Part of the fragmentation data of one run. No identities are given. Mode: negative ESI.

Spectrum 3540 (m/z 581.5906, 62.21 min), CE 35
strong (>30%): 514.069 537.263 563.301 572.827
medium (5-30%): 281.086 286.773 329.378 330.967 342.843 367.010 375.438 381.076 453.282 464.529 471.370 486.207 490.953 493.540 513.350 518.695 524.175 535.358 536.126 539.620 541.074 545.130 546.148 549.435 551.364 555.761 564.185 564.810
weak (<5%): 553.361

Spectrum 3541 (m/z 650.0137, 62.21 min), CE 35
strong (>30%): 603.749
medium (5-30%): 281.252 310.023 319.858 333.325 533.312 560.634 561.258 565.930 575.303 585.949 590.454 591.763 596.335 604.477 605.756 611.347 630.092 632.697 639.741 647.756

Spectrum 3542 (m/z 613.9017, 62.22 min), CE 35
strong (>30%): 523.938 567.763 569.847 577.431 583.229 593.983 595.278
medium (5-30%): 199.201 299.208 315.263 369.989 407.323 410.431 497.011 513.501 545.017 587.517 595.957 604.341

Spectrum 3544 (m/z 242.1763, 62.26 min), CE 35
strong (>30%): 181.235 225.221
medium (5-30%): 224.254

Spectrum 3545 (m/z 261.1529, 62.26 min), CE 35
strong (>30%): 243.101

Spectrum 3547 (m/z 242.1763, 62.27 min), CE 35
strong (>30%): 181.133 182.099 225.200 226.186
medium (5-30%): 175.010 199.151 227.194
weak (<5%): 183.052

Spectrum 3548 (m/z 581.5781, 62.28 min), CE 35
strong (>30%): 330.993 425.484 519.327 535.396 537.695 545.246 561.401 563.160
medium (5-30%): 226.785 235.017 269.222 281.122 316.994 319.316 337.138 375.460 380.904 391.297 406.937 410.070 430.918 453.260 465.507 466.831 490.428 499.121 501.582 508.086 513.801 521.264

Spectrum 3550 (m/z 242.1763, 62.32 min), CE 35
strong (>30%): 181.153 225.138

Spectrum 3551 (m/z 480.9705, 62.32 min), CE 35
strong (>30%): 281.005 337.209 413.836 434.199 436.962 463.230
medium (5-30%): 168.940 185.012 215.247 226.821 257.121 259.046 272.138 331.118 335.275 345.177 361.673 375.160 377.098 385.298 407.453 412.895 422.301 435.297 436.100 444.432 445.169 452.500 461.314 464.512 479.068
weak (<5%): 186.100 477.388

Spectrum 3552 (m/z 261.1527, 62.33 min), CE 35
strong (>30%): 243.203

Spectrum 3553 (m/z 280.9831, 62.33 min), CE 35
strong (>30%): 237.088 263.019 264.966
medium (5-30%): 180.105 235.084 235.914 239.141 253.192
weak (<5%): 220.213

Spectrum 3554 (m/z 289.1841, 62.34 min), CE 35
strong (>30%): 271.209

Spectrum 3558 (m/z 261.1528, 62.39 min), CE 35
strong (>30%): 243.193

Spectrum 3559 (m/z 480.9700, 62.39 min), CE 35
strong (>30%): 169.032 281.068 331.093 413.024 420.717 435.229 436.996 463.111
medium (5-30%): 152.948 203.212 219.081 231.036 245.002 269.069 280.325 281.994 299.261 318.159 318.990 351.266 354.921 381.304 387.185 397.327 402.136 408.914 415.076 419.455 421.514 432.957 441.028 443.275 461.070 468.266 478.434
weak (<5%): 256.249

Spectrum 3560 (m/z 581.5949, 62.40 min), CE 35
strong (>30%): 224.841 280.889 431.044 502.569 513.795 514.895 523.309 535.305 537.233 545.398 553.092 561.116 562.987 573.144
medium (5-30%): 268.876 279.252 319.158 331.150 332.130 381.346 429.035 434.352 439.418 457.204 493.664 499.399 501.316 507.570 518.332 520.524 531.557 538.032 541.956 543.316 562.022

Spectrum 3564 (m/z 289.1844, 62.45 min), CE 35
strong (>30%): 271.239

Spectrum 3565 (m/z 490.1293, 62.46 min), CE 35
strong (>30%): 454.252
medium (5-30%): 444.082
weak (<5%): 471.774

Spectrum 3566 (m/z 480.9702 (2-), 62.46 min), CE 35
strong (>30%): 245.038 280.961 330.933 392.596 412.971 420.655 427.291 435.217 437.359 463.549
medium (5-30%): 142.077 165.213 169.032 219.684 248.942 256.394 313.022 326.264 379.138 384.256 391.231 393.474 401.300 414.957 418.465 421.757 423.453 431.072 439.021 444.392 445.473 447.165 452.062 458.050 462.142 462.901

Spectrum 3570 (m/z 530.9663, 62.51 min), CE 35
strong (>30%): 280.993 381.168 463.353 485.286
medium (5-30%): 243.197 270.124 277.054 309.154 330.904 373.453 383.113 394.023 422.411 433.034 434.277 435.421 440.460 455.194 456.218 468.254 469.243 477.151 480.153 486.259 487.010 488.402 489.204 491.082 492.294 493.309 494.478 495.280 500.398 512.912 515.293 516.294

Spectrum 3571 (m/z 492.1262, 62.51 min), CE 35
strong (>30%): 445.441 454.202 456.253
medium (5-30%): 446.358 474.334
weak (<5%): 302.093 447.781 473.445

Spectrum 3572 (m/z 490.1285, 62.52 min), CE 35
strong (>30%): 454.277
medium (5-30%): 444.157 472.164

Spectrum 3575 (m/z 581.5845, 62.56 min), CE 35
strong (>30%): 280.883 332.132 381.047 393.379 517.201 535.407 536.872 537.587 553.935 563.230 564.124
medium (5-30%): 169.103 185.040 199.221 218.917 319.359 331.318 338.199 363.936 373.206 397.458 433.456 436.090 457.031 485.238 489.361 496.296 497.507 513.208 518.240 523.074 540.922 541.937 543.265 544.285 545.802

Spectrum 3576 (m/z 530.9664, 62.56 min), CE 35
strong (>30%): 331.073 494.388 512.286 513.273
medium (5-30%): 169.808 176.977 213.127 225.233 250.783 268.880 278.173 282.027 295.257 336.326 344.946 352.312 381.073 386.116 397.022 398.245 413.976 420.804 433.194 447.712 462.467 468.028 469.411 483.425 484.975 486.243 487.206 492.586 493.743 495.298 501.012 510.969

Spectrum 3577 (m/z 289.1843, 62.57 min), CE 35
strong (>30%): 271.193

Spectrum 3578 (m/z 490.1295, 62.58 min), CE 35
strong (>30%): 454.286
medium (5-30%): 444.698 472.163
weak (<5%): 443.825 452.006

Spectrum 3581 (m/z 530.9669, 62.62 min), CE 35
strong (>30%): 253.089 269.025 276.173 280.889 311.090 331.141 347.048 381.089 417.360 426.686 431.223 433.137 462.827 472.307 473.204 485.018 494.002 499.158 510.966 512.972 515.212 522.099
medium (5-30%): 169.089 175.116 219.060 279.161 330.016 340.009 357.297 359.340 413.890 415.333 456.415 479.373 484.048 512.125

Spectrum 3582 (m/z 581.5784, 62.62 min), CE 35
strong (>30%): 281.129 380.945 395.734 425.157 467.145 513.316 534.685 537.690 563.551
medium (5-30%): 270.854 283.129 296.270 299.032 319.260 330.381 331.100 394.236 399.068 410.424 449.001 451.260 459.381 501.468 503.105 508.899 523.196 524.154 525.506 527.725 544.185 546.769 561.367 564.436
weak (<5%): 562.294

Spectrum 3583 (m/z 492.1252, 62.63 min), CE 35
strong (>30%): 445.331 446.268 454.119 456.249
medium (5-30%): 474.087
weak (<5%): 293.251 343.202

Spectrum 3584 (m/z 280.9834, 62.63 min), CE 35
strong (>30%): 237.173 263.108 265.081
medium (5-30%): 97.009 253.192
weak (<5%): 221.059

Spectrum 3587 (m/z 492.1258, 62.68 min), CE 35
strong (>30%): 445.369 446.362 454.300 456.135
medium (5-30%): 474.039
weak (<5%): 293.151 474.991

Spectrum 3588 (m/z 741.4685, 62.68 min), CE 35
strong (>30%): 505.190
medium (5-30%): 405.225 498.233 680.898 694.705 696.895 722.730
weak (<5%): 245.181 253.317 651.327 656.870 695.355 706.212

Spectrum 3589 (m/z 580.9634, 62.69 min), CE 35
strong (>30%): 381.232 512.285 534.559 536.440 545.029 560.950 562.006 563.143
medium (5-30%): 169.180 257.136 281.002 303.991 331.041 332.311 407.342 449.206 462.707 472.187 485.384 498.866 501.358 504.365 505.258 508.388 509.191 518.195 520.688 533.466 537.419 558.538 571.260 572.448

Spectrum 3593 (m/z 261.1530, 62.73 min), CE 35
strong (>30%): 243.204

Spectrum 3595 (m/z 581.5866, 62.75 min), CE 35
strong (>30%): 208.952 381.137 493.200 502.496 507.126 517.963 519.077 527.295 537.183 542.097 551.171 560.162 561.005 562.877 563.618 564.466
medium (5-30%): 281.018 311.084 319.115 377.434 383.437 460.879 463.339 465.128 486.142 496.217 499.534 509.202 521.174 523.678 529.055 532.935 535.060 543.344 544.324 577.189

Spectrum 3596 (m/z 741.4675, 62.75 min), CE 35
strong (>30%): 505.261
medium (5-30%): 277.287 487.253 630.848 644.970 656.982 696.704 721.183 722.873 732.017
weak (<5%): 279.211

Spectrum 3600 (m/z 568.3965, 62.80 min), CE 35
strong (>30%): 381.364
medium (5-30%): 353.251 367.327
weak (<5%): 520.878 521.986 531.004

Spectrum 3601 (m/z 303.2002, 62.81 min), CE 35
strong (>30%): 285.203

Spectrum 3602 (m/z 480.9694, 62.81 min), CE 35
strong (>30%): 281.029 376.978 443.204 462.132 463.244
medium (5-30%): 152.977 169.099 207.192 219.120 234.012 239.220 329.086 331.140 342.018 351.384 380.886 392.198 398.233 407.157 413.171 419.845 434.524 436.346 439.467 445.411 447.380 461.170 478.385

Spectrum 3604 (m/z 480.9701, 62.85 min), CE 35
strong (>30%): 169.093 281.043 385.139 393.208 437.327 445.512 463.389
medium (5-30%): 162.067 212.963 218.919 245.291 253.252 254.925 262.244 300.033 321.347 331.019 331.839 396.669 398.421 406.787 409.306 413.235 417.133 434.400 435.407 440.860 442.070 443.268 461.361 462.253 464.232
weak (<5%): 203.064 313.156 381.037 391.301

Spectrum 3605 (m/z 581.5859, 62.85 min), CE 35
strong (>30%): 281.202 536.385 537.393 561.205 562.604 563.579
medium (5-30%): 169.108 219.058 230.827 243.041 253.154 269.053 295.185 331.208 389.388 393.218 405.276 431.307 433.349 470.783 473.995 480.178 483.786 493.857 502.323 513.978 521.848 535.610 538.545

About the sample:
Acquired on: LTQ-FT (Thermo Fisher Scientific)
Sample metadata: blank or medium control
Dataset: LC-MS analysis of parsley
